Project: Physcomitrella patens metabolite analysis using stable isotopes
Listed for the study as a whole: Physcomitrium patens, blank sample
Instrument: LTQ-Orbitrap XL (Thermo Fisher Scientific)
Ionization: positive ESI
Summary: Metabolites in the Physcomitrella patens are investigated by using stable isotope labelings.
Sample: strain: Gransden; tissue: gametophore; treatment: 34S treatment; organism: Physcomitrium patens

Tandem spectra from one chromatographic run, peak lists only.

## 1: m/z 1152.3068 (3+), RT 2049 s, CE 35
m/z,height
1025.844,15
1082.055,9
1082.844,17
1117.933,16
1118.831,8
1140.450,17
1167.302,8
1168.274,7
1223.907,14
1224.598,10
1280.376,12
1281.292,8
1388.431,12
1445.553,20
1446.485,17
1480.445,20
1481.190,10
1488.447,12
1489.145,93
1490.065,100
1546.168,25
1589.571,9

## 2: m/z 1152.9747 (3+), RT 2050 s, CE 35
m/z,height
932.790,10
1026.171,15
1082.406,20
1083.227,8
1117.977,16
1134.340,8
1140.382,57
1167.743,12
1224.081,18
1224.940,9
1280.562,11
1388.363,8
1389.078,11
1445.643,19
1446.589,14
1479.793,9
1480.466,31
1481.357,17
1489.094,100
1489.943,89
1545.622,14
1546.309,19

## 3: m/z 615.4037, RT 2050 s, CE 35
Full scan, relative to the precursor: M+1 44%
m/z,height
207.156,3
221.214,9
233.280,5
271.039,3
273.303,2
285.331,7
286.276,24
297.165,4
299.272,3
311.334,3
377.255,8
378.204,3
389.272,6
407.309,3
439.356,4
453.369,3
505.437,3
509.257,2
523.382,100
579.454,4
587.296,3
597.330,26

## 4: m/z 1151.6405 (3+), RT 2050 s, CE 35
m/z,height
459.077,10
989.433,7
1053.901,9
1059.876,11
1117.866,30
1133.868,15
1139.711,19
1280.605,7
1385.495,6
1436.170,11
1445.132,10
1471.525,7
1479.931,100
1480.616,10
1488.797,62
1489.536,18
1492.139,7
1499.380,9
1536.570,16
1545.416,39
1546.153,9
1589.170,14

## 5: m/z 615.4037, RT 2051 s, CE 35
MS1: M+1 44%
m/z,height
197.141,3
207.192,3
221.096,7
222.256,3
233.202,5
234.216,3
271.221,3
285.312,5
286.293,23
287.357,16
299.209,4
377.376,8
378.339,9
390.480,3
439.219,4
454.343,5
523.316,35
524.328,100
580.451,5
588.170,3
597.672,8
598.437,22

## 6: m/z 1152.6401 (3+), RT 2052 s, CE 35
m/z,height
976.261,9
1025.689,10
1082.274,14
1083.140,8
1118.535,15
1139.869,13
1140.677,14
1167.436,8
1224.133,17
1224.977,10
1388.139,12
1389.032,10
1446.010,25
1447.067,8
1479.833,10
1480.572,15
1481.443,8
1489.063,100
1490.117,96
1545.655,14
1546.548,14
1589.980,9

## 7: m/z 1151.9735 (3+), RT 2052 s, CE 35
m/z,height
477.162,12
976.254,13
1025.671,21
1053.870,16
1082.234,19
1117.675,15
1133.797,36
1139.776,86
1167.173,23
1223.855,35
1280.312,19
1387.974,37
1445.355,28
1446.091,21
1479.830,52
1480.524,67
1488.759,100
1489.482,79
1536.397,14
1537.256,17
1545.543,29
1588.829,22

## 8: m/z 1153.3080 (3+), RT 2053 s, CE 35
m/z,height
1025.886,12
1082.930,14
1117.881,10
1134.598,8
1140.621,53
1167.491,12
1224.042,17
1224.888,13
1281.243,8
1388.246,11
1389.010,9
1437.267,9
1445.642,16
1446.584,19
1480.219,22
1481.045,23
1488.671,14
1489.351,100
1490.294,85
1545.714,16
1546.444,15
1589.411,10

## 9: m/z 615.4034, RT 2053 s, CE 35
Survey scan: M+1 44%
m/z,height
221.234,10
225.250,3
233.191,4
249.193,3
271.259,3
273.191,3
285.130,5
286.135,24
297.233,3
299.330,4
359.394,3
377.273,11
378.332,4
389.344,5
407.033,3
439.327,3
453.331,3
523.305,100
573.994,3
579.318,6
587.336,5
597.300,34

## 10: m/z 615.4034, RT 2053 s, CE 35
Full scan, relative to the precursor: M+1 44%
m/z,height
221.038,6
222.196,5
285.197,4
286.197,19
287.216,16
377.207,7
378.289,7
390.254,5
440.327,4
453.965,5
480.293,5
508.609,4
510.413,6
523.342,28
524.344,100
536.516,3
558.324,3
580.354,9
588.213,7
598.285,60
599.200,3
607.096,4

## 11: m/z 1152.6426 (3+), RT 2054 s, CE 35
m/z,height
459.017,7
976.245,9
1025.802,14
1082.750,11
1117.973,16
1134.351,9
1140.113,20
1167.403,10
1223.427,8
1224.207,11
1224.913,11
1280.491,8
1388.635,14
1445.244,7
1445.875,17
1446.837,11
1480.019,16
1480.994,13
1489.012,85
1490.141,100
1545.910,15
1546.795,8

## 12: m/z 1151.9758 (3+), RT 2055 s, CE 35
m/z,height
458.900,6
476.971,6
932.779,8
1025.425,6
1082.310,19
1087.582,4
1117.652,7
1118.289,4
1133.838,13
1139.705,30
1167.359,12
1223.896,21
1280.896,5
1388.266,15
1436.676,5
1445.255,15
1446.016,8
1480.025,33
1480.875,7
1489.067,100
1545.590,12
1546.603,5

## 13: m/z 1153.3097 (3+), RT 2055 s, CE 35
m/z,height
976.367,7
1025.887,8
1026.842,5
1082.508,13
1083.288,5
1118.245,12
1140.610,38
1167.481,7
1223.661,6
1224.547,22
1281.144,5
1388.326,14
1445.477,9
1446.510,19
1480.104,13
1480.785,11
1481.400,12
1489.134,64
1490.122,100
1545.992,14
1546.970,9
1590.037,5

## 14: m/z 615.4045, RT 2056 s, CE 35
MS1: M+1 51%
m/z,height
197.235,4
209.207,5
221.005,10
233.225,6
235.057,3
271.296,4
286.288,30
297.246,6
301.340,3
359.393,4
377.161,14
378.392,4
389.378,6
393.358,4
407.311,3
453.469,4
505.471,6
523.302,100
561.426,4
579.396,14
587.229,10
597.300,60

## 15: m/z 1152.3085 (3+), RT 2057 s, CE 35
m/z,height
459.037,7
1025.550,7
1026.305,9
1082.372,14
1117.670,7
1118.271,7
1134.435,6
1140.330,8
1167.503,7
1223.881,16
1224.768,9
1281.150,10
1388.497,16
1445.892,20
1447.040,7
1480.177,16
1481.147,13
1489.116,100
1490.050,78
1545.689,12
1546.517,9
1589.635,7

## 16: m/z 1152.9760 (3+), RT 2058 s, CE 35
m/z,height
976.238,9
1025.860,11
1082.120,9
1082.871,8
1117.917,11
1118.677,7
1134.354,8
1140.429,36
1167.464,8
1223.805,14
1224.758,14
1281.124,13
1388.012,11
1388.859,10
1445.497,15
1446.380,18
1480.254,21
1480.960,15
1489.110,100
1489.942,78
1545.623,16
1546.425,15

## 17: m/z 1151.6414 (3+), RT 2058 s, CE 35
m/z,height
459.143,12
976.041,5
1007.258,14
1025.722,11
1082.169,11
1117.660,14
1130.224,5
1139.582,22
1223.445,16
1236.141,12
1280.119,14
1315.472,5
1344.326,6
1387.745,6
1436.275,12
1445.351,20
1457.087,5
1479.561,26
1480.332,7
1488.657,100
1489.456,9
1545.353,7

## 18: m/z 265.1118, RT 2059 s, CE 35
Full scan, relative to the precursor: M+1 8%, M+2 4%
m/z,height
122.019,40
144.077,18
149.021,100
150.111,3
207.141,3
223.083,2
234.126,6
237.271,2
247.155,11
248.081,4

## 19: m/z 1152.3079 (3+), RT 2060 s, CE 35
m/z,height
976.121,7
1025.598,9
1026.312,8
1082.141,7
1082.883,10
1117.801,12
1133.785,7
1134.674,10
1140.339,15
1167.434,9
1224.178,19
1225.011,8
1281.020,13
1387.998,15
1445.984,22
1480.549,18
1488.489,11
1489.126,100
1490.001,89
1491.375,11
1546.068,22
1589.456,8

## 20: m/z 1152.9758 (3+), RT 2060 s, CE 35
m/z,height
1025.942,11
1082.371,21
1118.148,15
1131.538,8
1134.456,9
1140.434,44
1223.915,16
1224.831,8
1280.409,8
1281.329,9
1292.257,8
1388.083,14
1445.164,9
1445.812,16
1446.668,11
1479.995,11
1480.783,26
1489.048,94
1489.918,100
1546.039,12
1546.915,9
1589.381,11

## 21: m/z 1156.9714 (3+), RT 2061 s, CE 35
m/z,height
475.051,15
932.882,9
975.937,10
1023.253,10
1025.677,16
1082.453,27
1117.893,27
1136.300,11
1145.268,11
1223.578,15
1224.201,14
1235.183,10
1306.206,13
1344.244,11
1387.872,17
1419.260,9
1445.563,29
1479.958,16
1488.809,100
1489.443,81
1518.631,10
1545.562,21

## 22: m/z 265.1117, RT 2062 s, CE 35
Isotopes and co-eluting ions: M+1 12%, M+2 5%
m/z,height
121.992,42
143.987,20
149.051,100
150.121,2
206.990,3
234.172,6
237.213,3
247.231,10
248.279,3

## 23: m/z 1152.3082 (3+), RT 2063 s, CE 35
m/z,height
976.326,12
1025.606,9
1082.643,12
1117.859,17
1134.517,9
1140.319,20
1167.318,9
1224.022,18
1224.909,9
1280.486,11
1388.534,19
1445.542,20
1446.167,9
1446.980,11
1480.363,17
1481.223,12
1488.502,10
1489.115,100
1490.039,97
1545.659,19
1546.632,16
1589.140,11

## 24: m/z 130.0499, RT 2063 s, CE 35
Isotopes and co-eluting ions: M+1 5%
m/z,height
83.954,100
102.022,2

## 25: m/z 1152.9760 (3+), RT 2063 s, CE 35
m/z,height
976.085,8
1026.073,8
1082.385,14
1083.254,11
1117.659,10
1134.307,7
1140.459,47
1167.620,13
1223.898,13
1224.708,11
1280.392,10
1388.055,12
1388.958,7
1445.571,22
1446.365,11
1479.750,12
1480.624,26
1481.548,9
1489.008,100
1489.957,86
1546.318,18
1589.630,11

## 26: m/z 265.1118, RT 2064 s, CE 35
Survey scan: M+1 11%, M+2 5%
m/z,height
122.049,42
144.099,21
149.042,100
150.063,2
207.205,3
223.016,3
234.144,5
237.103,2
247.156,13
248.127,4

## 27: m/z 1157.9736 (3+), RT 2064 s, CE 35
m/z,height
475.117,8
932.703,8
976.049,9
1023.141,11
1082.302,18
1118.158,19
1119.481,8
1138.994,17
1145.633,22
1223.880,19
1280.852,12
1306.201,11
1387.807,9
1388.552,12
1445.524,27
1446.230,21
1479.979,15
1480.759,15
1489.076,100
1489.914,94
1545.402,12
1546.365,12

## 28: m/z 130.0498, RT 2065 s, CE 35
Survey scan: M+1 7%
m/z,height
83.940,100
84.997,17
102.070,3
110.101,4
111.038,6
112.085,3
113.089,2
118.851,2

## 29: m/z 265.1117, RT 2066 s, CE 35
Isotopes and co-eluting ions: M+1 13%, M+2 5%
m/z,height
122.036,37
129.115,2
144.113,17
149.117,100
207.091,5
234.148,6
237.183,2
247.204,11
248.199,3

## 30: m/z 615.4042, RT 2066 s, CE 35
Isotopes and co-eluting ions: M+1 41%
m/z,height
209.211,5
233.235,5
237.288,6
279.347,5
285.255,5
286.335,17
305.183,4
311.334,4
377.276,12
389.274,6
407.358,5
439.314,7
505.562,8
507.409,5
523.310,100
533.582,9
541.414,4
579.434,12
587.261,5
596.734,9
597.458,74
605.987,4

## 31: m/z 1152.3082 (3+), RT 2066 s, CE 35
m/z,height
458.906,6
932.478,6
1025.772,5
1082.517,10
1117.769,6
1130.391,5
1139.701,15
1140.348,11
1167.431,7
1223.655,8
1224.391,6
1280.594,12
1387.706,10
1445.301,16
1446.044,7
1479.958,14
1480.704,9
1488.507,9
1489.136,100
1536.591,6
1545.639,16
1588.912,6

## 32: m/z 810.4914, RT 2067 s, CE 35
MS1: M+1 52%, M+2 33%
m/z,height
637.351,26
669.359,100
778.288,75
792.332,2

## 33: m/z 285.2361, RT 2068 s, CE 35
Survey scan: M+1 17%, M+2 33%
m/z,height
99.100,4
120.163,3
129.922,100
131.050,8
188.164,4
197.235,3
203.213,19
212.043,31
213.114,7
225.264,3
239.069,10
241.089,4
243.266,7
244.183,4
249.186,5
256.262,5
257.158,6
266.170,21
267.261,44
268.162,26
269.135,9
271.318,4

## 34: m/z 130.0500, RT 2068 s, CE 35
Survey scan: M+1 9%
m/z,height
83.963,100
102.001,3

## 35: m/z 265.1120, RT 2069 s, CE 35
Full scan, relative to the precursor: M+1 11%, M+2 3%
m/z,height
122.031,42
144.035,18
149.073,100
150.073,3
207.168,3
234.159,7
237.077,2
247.166,8
248.084,2

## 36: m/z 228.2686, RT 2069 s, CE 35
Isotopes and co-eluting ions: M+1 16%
m/z,height
70.993,18
85.109,16
86.062,7
95.041,5
107.127,4
133.148,6
135.098,5
145.081,6
147.044,5
155.144,6
157.108,6
169.106,14
171.205,6
173.131,13
183.235,12
187.174,23
188.126,5
193.240,5
194.249,16
201.102,31
211.126,100
212.213,12

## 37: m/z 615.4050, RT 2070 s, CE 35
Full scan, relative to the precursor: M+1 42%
m/z,height
211.064,5
233.230,9
285.101,5
286.276,21
313.279,7
315.350,5
323.398,5
377.265,7
389.259,9
406.977,6
453.395,6
457.301,5
489.255,6
505.366,8
523.298,68
559.370,5
571.517,5
579.241,23
583.440,5
597.289,100
598.268,5
605.814,5

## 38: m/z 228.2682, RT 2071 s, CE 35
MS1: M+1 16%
m/z,height
85.093,69
86.066,3
88.048,5
127.041,6
128.019,3
154.921,5
168.060,15
170.185,14
171.140,3
183.222,5
185.055,9
187.215,22
187.862,3
189.086,8
193.211,31
197.202,5
201.143,5
208.853,18
209.993,36
211.082,100
211.797,12
220.186,10

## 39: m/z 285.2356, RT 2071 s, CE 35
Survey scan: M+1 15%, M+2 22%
m/z,height
99.071,4
129.915,100
147.135,3
159.139,2
197.171,2
203.122,16
212.048,36
227.285,2
239.107,3
243.291,3
257.222,6
267.136,27
268.243,4
269.092,4

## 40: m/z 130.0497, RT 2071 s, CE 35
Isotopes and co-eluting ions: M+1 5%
m/z,height
84.002,100
101.972,3

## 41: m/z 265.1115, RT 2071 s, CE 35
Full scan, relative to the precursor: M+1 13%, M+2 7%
m/z,height
119.059,2
122.056,39
144.125,19
149.072,100
150.158,2
207.180,4
219.141,2
223.107,3
234.192,8
247.189,13
248.178,4

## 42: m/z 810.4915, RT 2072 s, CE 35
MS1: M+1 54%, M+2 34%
m/z,height
383.079,3
636.860,3
637.475,23
669.326,100
778.250,83
792.367,3

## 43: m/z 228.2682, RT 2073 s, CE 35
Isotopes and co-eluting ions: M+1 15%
m/z,height
85.084,44
85.968,8
106.855,7
119.084,8
133.167,7
137.083,8
147.191,8
173.110,12
175.112,7
184.235,10
187.984,15
193.117,52
194.213,21
198.983,9
201.234,14
202.182,6
207.897,8
210.078,33
211.127,100
212.254,62
213.030,23
220.984,8

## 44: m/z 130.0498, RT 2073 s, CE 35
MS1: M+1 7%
m/z,height
83.969,100
102.117,3

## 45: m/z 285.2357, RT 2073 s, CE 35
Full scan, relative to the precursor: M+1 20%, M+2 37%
m/z,height
99.109,5
123.093,6
129.965,100
147.098,4
175.222,3
187.233,5
201.165,4
203.255,18
211.229,18
212.101,33
213.243,5
215.199,4
227.158,6
239.279,5
241.223,5
243.230,13
249.208,4
256.297,4
257.295,11
267.167,59
268.046,6
269.032,16

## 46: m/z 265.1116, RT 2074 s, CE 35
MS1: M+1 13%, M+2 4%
m/z,height
81.056,2
122.025,35
129.057,2
144.111,16
149.077,100
150.036,2
207.175,4
234.115,7
247.123,11
248.240,2

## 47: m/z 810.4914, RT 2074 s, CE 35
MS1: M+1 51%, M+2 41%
m/z,height
383.178,3
637.473,27
669.363,100
778.275,69
792.251,4

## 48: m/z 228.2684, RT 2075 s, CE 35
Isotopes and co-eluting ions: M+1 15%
m/z,height
88.016,5
94.965,5
109.093,5
118.954,8
147.129,8
158.994,7
169.166,12
170.010,6
171.195,14
175.211,27
182.180,12
185.181,7
186.103,24
187.070,50
187.946,14
193.208,38
200.076,7
201.141,11
210.182,43
211.131,100
212.187,14
213.134,7

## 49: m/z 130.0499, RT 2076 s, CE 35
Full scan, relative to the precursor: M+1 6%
m/z,height
83.977,100
102.090,2

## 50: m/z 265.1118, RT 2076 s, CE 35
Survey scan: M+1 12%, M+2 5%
m/z,height
80.990,3
117.070,3
119.068,2
122.041,41
129.126,3
144.078,18
149.128,100
150.141,3
207.157,4
223.158,2
234.128,8
247.187,11
248.165,2

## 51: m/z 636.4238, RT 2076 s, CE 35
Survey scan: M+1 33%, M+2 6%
m/z,height
495.457,10
618.336,100

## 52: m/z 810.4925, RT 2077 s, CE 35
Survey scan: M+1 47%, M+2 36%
m/z,height
277.266,2
637.431,24
669.421,100
778.162,76
792.466,3

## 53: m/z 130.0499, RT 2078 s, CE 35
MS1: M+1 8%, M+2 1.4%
m/z,height
83.999,100
84.983,17
101.987,3
110.096,4
111.024,6
112.062,2
113.095,3

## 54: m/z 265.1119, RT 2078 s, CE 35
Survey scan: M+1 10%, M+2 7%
m/z,height
80.997,4
122.108,40
129.089,4
144.043,16
149.058,100
150.079,3
207.202,3
223.157,2
234.201,7
247.200,12
248.221,3

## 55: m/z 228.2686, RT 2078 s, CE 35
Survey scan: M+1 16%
m/z,height
95.123,3
108.991,8
145.176,5
147.065,7
154.869,4
159.066,5
165.016,4
168.177,4
169.109,13
173.158,17
176.158,5
183.022,11
185.103,14
187.010,23
188.023,10
193.164,9
194.247,7
201.200,25
201.954,3
211.086,100
212.109,15
219.906,9

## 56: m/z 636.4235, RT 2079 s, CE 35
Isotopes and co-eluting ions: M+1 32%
m/z,height
495.370,13
618.365,100

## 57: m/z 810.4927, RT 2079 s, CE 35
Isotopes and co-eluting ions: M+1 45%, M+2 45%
m/z,height
351.261,2
383.298,3
637.421,23
668.895,10
669.499,100
777.645,4
778.343,61
792.396,3

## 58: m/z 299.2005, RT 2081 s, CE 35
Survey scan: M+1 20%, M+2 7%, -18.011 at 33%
m/z,height
119.134,4
123.164,3
159.056,7
183.171,2
189.100,5
197.126,4
199.215,5
201.181,3
211.207,2
221.205,3
225.160,11
237.079,3
239.191,8
241.255,3
243.132,10
253.239,6
255.206,4
257.116,4
263.214,17
271.170,2
281.174,100
283.092,28

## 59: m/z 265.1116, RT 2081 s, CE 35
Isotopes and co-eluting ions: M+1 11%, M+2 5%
m/z,height
81.085,2
122.141,39
144.022,17
149.101,100
150.173,4
207.173,4
223.031,2
234.139,6
237.255,2
247.174,12
248.227,3

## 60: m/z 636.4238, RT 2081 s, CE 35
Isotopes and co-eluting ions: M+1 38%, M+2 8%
m/z,height
495.451,11
618.338,100
